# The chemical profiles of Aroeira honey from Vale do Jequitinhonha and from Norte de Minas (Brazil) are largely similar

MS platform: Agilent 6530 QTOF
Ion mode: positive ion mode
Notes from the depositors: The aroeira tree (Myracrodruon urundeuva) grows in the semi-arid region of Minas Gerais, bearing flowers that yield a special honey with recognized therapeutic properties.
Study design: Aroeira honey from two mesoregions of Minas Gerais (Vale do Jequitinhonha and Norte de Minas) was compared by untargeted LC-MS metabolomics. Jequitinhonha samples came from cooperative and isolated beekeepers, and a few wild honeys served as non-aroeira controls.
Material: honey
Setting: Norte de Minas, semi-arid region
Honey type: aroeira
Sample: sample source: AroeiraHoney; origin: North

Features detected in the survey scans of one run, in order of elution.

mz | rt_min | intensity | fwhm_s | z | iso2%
255.268 | 6.01 | 9.9e2 | 19 | - | -
303.146 | 6.01 | 9.7e2 | 15 | - | -
167.034 | 6.02 | 1.5e3 | 47 | - | -
122.054 | 6.02 | 1.1e3 | 16 | - | -
149.062 | 6.03 | 1.7e3 | 8 | - | -
109.101 | 6.03 | 1.2e3 | 3 | - | -
126.950 | 6.03 | 1.3e3 | 14 | - | -
322.126 | 6.04 | 1.0e3 | 4 | - | -
174.102 | 6.04 | 1.0e3 | 3 | - | -
124.895 | 6.04 | 9.6e2 | 6 | - | -
145.008 | 6.05 | 1.1e3 | 6 | - | -
252.170 | 6.06 | 9.7e2 | 4 | - | -
251.169 | 6.07 | 3.0e3 | 14 | - | -
134.942 | 6.07 | 1.5e3 | 3 | - | -
216.123 | 6.07 | 1.2e3 | 12 | - | -
266.103 | 6.07 | 1.1e3 | 4 | - | -
341.266 | 6.08 | 1.2e3 | 5 | - | -
229.157 | 6.08 | 9.7e2 | 7 | - | -
129.054 | 6.08 | 1.1e3 | 23 | - | -
325.272 | 6.09 | 1.0e3 | 19 | - | -
511.190 | 6.09 | 1.0e3 | 4 | - | -
133.927 | 6.12 | 2.1e3 | 57 | - | -
174.992 | 6.12 | 1.1e3 | 19 | - | -
371.318 | 6.13 | 1.2e3 | 22 | - | -
214.143 | 6.13 | 1.1e3 | 27 | - | -
308.113 | 6.13 | 1.1e3 | 4 | - | -
393.298 | 6.14 | 2.4e3 | 43 | - | -
241.944 | 6.14 | 2.4e3 | 58 | - | -
179.071 | 6.14 | 9.7e2 | 16 | - | -
136.061 | 6.15 | 1.3e3 | 12 | - | -
180.101 | 6.16 | 1.7e3 | 4 | - | -
140.960 | 6.16 | 1.1e3 | 13 | - | -
382.147 | 6.16 | 1.0e3 | 18 | - | -
273.184 | 6.16 | 9.5e2 | 6 | - | -
490.192 | 6.19 | 2.3e3 | 6 | 1 | -
315.156 | 6.19 | 1.8e3 | 16 | - | -
109.944 | 6.19 | 1.3e3 | 4 | - | -
216.979 | 6.19 | 1.1e3 | 4 | - | -
347.126 | 6.19 | 1.0e3 | 6 | - | -
365.134 | 6.20 | 2.1e3 | 4 | - | -
